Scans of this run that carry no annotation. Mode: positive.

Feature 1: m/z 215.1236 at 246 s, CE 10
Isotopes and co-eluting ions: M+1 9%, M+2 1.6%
strong (>30%): 215.124
medium (5-30%): 70.006 84.959 169.120

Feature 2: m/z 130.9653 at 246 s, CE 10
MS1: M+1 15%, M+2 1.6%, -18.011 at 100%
strong (>30%): 72.493 90.554 93.328 97.429 112.954 117.724

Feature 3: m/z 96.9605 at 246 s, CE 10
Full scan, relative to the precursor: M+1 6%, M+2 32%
strong (>30%): 53.285 70.021 79.896

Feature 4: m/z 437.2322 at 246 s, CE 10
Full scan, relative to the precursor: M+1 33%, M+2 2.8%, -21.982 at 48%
strong (>30%): 437.232
medium (5-30%): 71.045 118.920 145.028 235.875 339.781 340.826 348.773 381.082

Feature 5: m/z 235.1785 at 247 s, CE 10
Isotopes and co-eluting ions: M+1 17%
strong (>30%): 71.018 86.095 87.878 132.902 133.912 149.907 167.914 175.913 195.912 195.943
medium (5-30%): 109.896 229.930

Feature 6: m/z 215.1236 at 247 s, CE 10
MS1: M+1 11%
strong (>30%): 215.125
medium (5-30%): 77.098 111.042 157.878

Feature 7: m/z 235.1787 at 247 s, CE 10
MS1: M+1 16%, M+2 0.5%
strong (>30%): 86.097 149.906 150.915 150.963 193.969 235.182
medium (5-30%): 71.958 74.053 132.879 132.905 216.869 232.269

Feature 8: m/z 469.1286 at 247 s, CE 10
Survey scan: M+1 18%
strong (>30%): 469.128
medium (5-30%): 138.969 186.872 317.078 401.010 408.789 463.191 464.496
weak (<5%): 113.947 175.844 194.092 248.104 275.884 279.155 294.822 379.363 389.038

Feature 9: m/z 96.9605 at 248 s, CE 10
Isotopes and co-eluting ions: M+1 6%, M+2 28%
strong (>30%): 69.348 72.441 72.642

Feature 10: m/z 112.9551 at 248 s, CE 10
strong (>30%): 70.772 71.150 94.721

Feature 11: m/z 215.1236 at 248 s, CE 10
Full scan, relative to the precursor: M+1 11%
strong (>30%): 56.990 68.029 118.918 130.023 143.074 176.961 203.849

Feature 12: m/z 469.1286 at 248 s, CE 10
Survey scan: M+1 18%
strong (>30%): 317.075 469.127
medium (5-30%): 81.093 130.107 151.037 289.356 313.203 318.075 320.341 331.750 362.827 390.834 450.407

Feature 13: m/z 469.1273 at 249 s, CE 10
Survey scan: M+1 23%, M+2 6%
strong (>30%): 469.130
medium (5-30%): 189.968 193.835 285.796 317.087 320.246 336.261
weak (<5%): 81.051 188.977 259.866 272.814 280.883 283.993 311.828 325.102 375.673 381.776 416.039

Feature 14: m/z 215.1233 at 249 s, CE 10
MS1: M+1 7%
strong (>30%): 99.983 126.947 133.927 136.927 141.009 157.857 215.123

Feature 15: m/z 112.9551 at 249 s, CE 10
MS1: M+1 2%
strong (>30%): 51.292 56.786 59.297 63.190

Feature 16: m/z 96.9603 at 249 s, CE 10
strong (>30%): 68.474 70.907 73.277 94.050

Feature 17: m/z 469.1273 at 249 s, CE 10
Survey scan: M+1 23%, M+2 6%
strong (>30%): 469.125
medium (5-30%): 102.920 130.160 192.026 290.960 312.770 317.090 361.311

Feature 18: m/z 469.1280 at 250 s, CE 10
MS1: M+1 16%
strong (>30%): 469.127
medium (5-30%): 107.953 150.016 162.933 231.750 304.858 317.060 319.067 332.882 383.972 423.154 426.298 439.181
weak (<5%): 104.988 119.111 293.980 438.174

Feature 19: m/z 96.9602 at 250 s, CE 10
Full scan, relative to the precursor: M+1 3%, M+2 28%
strong (>30%): 57.321 67.989 72.229 80.962 87.247

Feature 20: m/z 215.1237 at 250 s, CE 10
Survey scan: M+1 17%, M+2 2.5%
strong (>30%): 215.124
medium (5-30%): 118.921 121.533 136.932

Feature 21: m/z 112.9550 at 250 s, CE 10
strong (>30%): 50.618 92.481 105.567

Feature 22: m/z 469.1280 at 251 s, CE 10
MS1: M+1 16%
strong (>30%): 68.882 81.037 261.976 262.776 289.947 306.013 339.135

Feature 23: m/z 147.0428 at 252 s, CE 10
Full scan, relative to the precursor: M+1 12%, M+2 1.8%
strong (>30%): 52.591 64.556 67.514 107.399 112.955 137.957 147.041

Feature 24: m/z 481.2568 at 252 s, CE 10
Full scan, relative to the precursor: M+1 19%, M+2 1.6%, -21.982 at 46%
strong (>30%): 481.260
medium (5-30%): 72.052 77.099 99.109 100.931 129.102 313.892 317.060 318.017 346.208 382.754 478.704
weak (<5%): 234.954 417.710

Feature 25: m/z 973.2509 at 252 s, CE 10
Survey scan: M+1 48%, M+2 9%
strong (>30%): 786.783 880.424 956.240 957.249 965.276 971.249 973.247
medium (5-30%): 64.043 425.835 437.836 439.951 451.771 477.136 698.900 728.158 866.010 891.658 955.214

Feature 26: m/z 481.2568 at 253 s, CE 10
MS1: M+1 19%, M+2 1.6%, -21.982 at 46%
strong (>30%): 481.259
medium (5-30%): 72.931 179.965 248.886 260.749 318.061 352.153 353.828 427.054 429.008 447.362

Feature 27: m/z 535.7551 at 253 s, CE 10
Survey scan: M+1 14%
strong (>30%): 407.398 433.980 456.192 456.697 523.063 526.156 526.747 527.252 528.250 529.257
medium (5-30%): 135.110 215.793 292.298 362.710 392.171 393.107 463.957 466.403

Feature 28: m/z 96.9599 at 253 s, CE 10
strong (>30%): 68.325 81.012

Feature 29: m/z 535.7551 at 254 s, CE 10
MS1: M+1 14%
strong (>30%): 427.011 458.274 526.746 528.257
medium (5-30%): 66.017 120.058 188.958 246.849 267.927 282.343 298.691 317.066 324.943 329.896 372.982 402.976 488.018 506.895

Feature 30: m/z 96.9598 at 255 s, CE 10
strong (>30%): 52.783 68.573 86.634

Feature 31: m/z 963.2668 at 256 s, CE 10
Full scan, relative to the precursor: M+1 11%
strong (>30%): 317.063 963.265
medium (5-30%): 215.079 289.917 318.063 480.118 599.928 709.056 722.705 800.206 801.214 805.430 847.956
weak (<5%): 120.014 176.148 290.863 709.019 900.042

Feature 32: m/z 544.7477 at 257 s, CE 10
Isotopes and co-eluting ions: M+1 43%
strong (>30%): 147.045 465.179 465.195 535.739 535.746 536.244 536.745 537.236 544.741 544.755
medium (5-30%): 71.904 179.877 319.071 380.313 393.258 434.358 437.045 444.750

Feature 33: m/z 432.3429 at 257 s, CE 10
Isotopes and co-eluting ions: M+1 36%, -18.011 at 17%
strong (>30%): 144.095 215.173 255.211 273.219 414.336 416.334 432.343
medium (5-30%): 113.087 147.887 185.926 187.017 273.230 392.935 414.327 415.326 416.317

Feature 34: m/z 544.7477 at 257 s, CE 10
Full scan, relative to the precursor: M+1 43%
strong (>30%): 223.059 255.208 411.134 433.353 465.194 485.795 544.746 544.756
medium (5-30%): 365.883 413.300 478.974 497.035 526.041 536.250

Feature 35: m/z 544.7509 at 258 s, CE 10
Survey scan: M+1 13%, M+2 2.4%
strong (>30%): 115.036 199.808 256.214 376.012 498.872 528.738 542.595
medium (5-30%): 80.093 356.226 362.449 429.788 434.684 477.419 522.010 530.037

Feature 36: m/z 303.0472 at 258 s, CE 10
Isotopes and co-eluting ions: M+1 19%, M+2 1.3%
strong (>30%): 117.030 303.045
medium (5-30%): 76.018 85.897 128.872 137.021 246.885 256.763 257.043

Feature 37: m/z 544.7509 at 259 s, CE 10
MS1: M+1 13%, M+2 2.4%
strong (>30%): 145.028 325.935 331.077 427.738 454.978
medium (5-30%): 52.941 126.093 139.867 199.128 400.465 414.329 482.085 529.122 535.840

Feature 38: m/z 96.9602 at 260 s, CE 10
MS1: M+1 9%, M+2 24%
strong (>30%): 50.422 63.038 63.305 65.271 66.466 88.177

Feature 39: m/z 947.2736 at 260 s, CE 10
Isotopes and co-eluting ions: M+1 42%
strong (>30%): 331.078 947.270
medium (5-30%): 333.087 493.127 494.136 640.613 709.616 785.220 836.942
weak (<5%): 128.914 289.061 331.152 613.915 623.171 705.317 834.453 864.780 886.756

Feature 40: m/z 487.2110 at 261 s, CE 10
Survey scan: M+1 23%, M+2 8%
strong (>30%): 472.783 487.213
medium (5-30%): 81.894 98.027 101.007 170.996 200.811 268.938 287.283 335.087 336.091 342.947 380.918 428.742 445.340 445.465 453.279 470.306

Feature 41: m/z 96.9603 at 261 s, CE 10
strong (>30%): 60.222 81.347 88.610

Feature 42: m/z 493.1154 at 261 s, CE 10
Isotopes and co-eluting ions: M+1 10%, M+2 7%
strong (>30%): 122.036 273.204 286.053 329.044 330.181 331.076 341.051 351.426 352.749 365.882 393.371 475.904
medium (5-30%): 131.112 224.937 237.218 243.034 330.694 481.511

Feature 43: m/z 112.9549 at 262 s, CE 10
strong (>30%): 51.992 66.408 108.291 109.973

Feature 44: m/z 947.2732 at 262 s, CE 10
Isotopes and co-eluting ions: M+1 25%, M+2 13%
strong (>30%): 331.078 331.083 947.264 947.283
medium (5-30%): 321.284 332.075 332.083 332.130 467.539 493.132 575.568 582.576 659.327 675.905 769.561 785.247 786.219
weak (<5%): 243.890

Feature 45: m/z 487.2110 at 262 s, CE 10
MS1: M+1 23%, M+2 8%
strong (>30%): 59.999 122.106 125.894 191.965 199.886 369.338 375.364 399.879 404.154 409.751 412.753 421.849

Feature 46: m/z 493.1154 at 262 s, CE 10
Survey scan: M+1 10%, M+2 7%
strong (>30%): 91.965 120.051 147.041 163.857 202.999 248.069 252.812 259.984 277.036 287.051 302.038 331.080 343.045 344.063 379.074 402.053 403.085 413.093

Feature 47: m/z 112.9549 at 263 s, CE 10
strong (>30%): 53.035 57.953 83.005 98.861

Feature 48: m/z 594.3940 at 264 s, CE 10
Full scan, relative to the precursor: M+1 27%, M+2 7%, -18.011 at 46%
strong (>30%): 135.113 256.213 347.956 379.298 559.388 576.381 576.392 579.365 594.387
medium (5-30%): 70.001 70.931 71.956 255.200 314.310 331.991 577.404 578.397 585.869

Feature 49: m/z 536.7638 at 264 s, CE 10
strong (>30%): 95.085 157.105 179.058 211.162 228.078 228.819 247.721 371.841 388.988 391.219 418.139 434.741 456.697 477.214 493.271 523.458 528.755 536.760

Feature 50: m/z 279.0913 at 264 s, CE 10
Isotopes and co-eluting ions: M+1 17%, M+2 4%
strong (>30%): 131.078 152.859 173.049 178.790 279.095
medium (5-30%): 50.072 111.119 134.099 156.198 177.946 183.036 201.042 202.048 213.999 240.891 248.008 257.137 260.792

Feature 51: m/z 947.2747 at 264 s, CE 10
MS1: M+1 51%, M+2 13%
strong (>30%): 331.073 331.079 947.269 947.288
medium (5-30%): 200.207 216.078 321.774 332.075 332.083 334.680 336.129 348.829 363.102 746.132 762.364 785.203 785.220 857.976

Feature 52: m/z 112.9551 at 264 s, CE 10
strong (>30%): 57.142 77.692 83.773 90.835

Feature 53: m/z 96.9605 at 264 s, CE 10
strong (>30%): 61.992 63.577 91.070

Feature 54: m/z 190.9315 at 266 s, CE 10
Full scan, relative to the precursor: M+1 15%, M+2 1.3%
strong (>30%): 142.012 146.945 153.982 162.000 183.119

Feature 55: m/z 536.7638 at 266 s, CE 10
strong (>30%): 457.201 457.703 527.760 528.257 536.766
medium (5-30%): 161.130 255.208 458.202 458.211 527.747 527.770 528.267 528.544 528.757 528.765 529.268
weak (<5%): 140.108 433.258

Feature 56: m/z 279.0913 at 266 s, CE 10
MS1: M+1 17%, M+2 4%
strong (>30%): 201.043 279.093
medium (5-30%): 79.059 104.947 113.964 139.989 171.035

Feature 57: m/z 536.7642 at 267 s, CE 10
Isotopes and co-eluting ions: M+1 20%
strong (>30%): 457.202 457.699 527.760 528.258 536.766
medium (5-30%): 251.000 255.205 321.931 457.707 458.204 471.210 499.231 509.145 528.760 529.267 529.756 529.994
weak (<5%): 394.194

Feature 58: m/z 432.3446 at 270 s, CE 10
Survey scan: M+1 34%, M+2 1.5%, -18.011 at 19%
strong (>30%): 370.154 415.330 432.339
medium (5-30%): 98.973 105.066 108.093 165.089 228.820 257.829 258.833 295.322 302.819 326.863 404.095 414.212 414.331 415.342 416.336

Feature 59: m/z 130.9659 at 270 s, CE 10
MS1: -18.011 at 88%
strong (>30%): 76.279 113.327

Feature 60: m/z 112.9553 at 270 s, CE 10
strong (>30%): 51.535 59.064 68.492 72.268 81.916 105.205 108.237

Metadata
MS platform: Waters SYNAPT G2-S
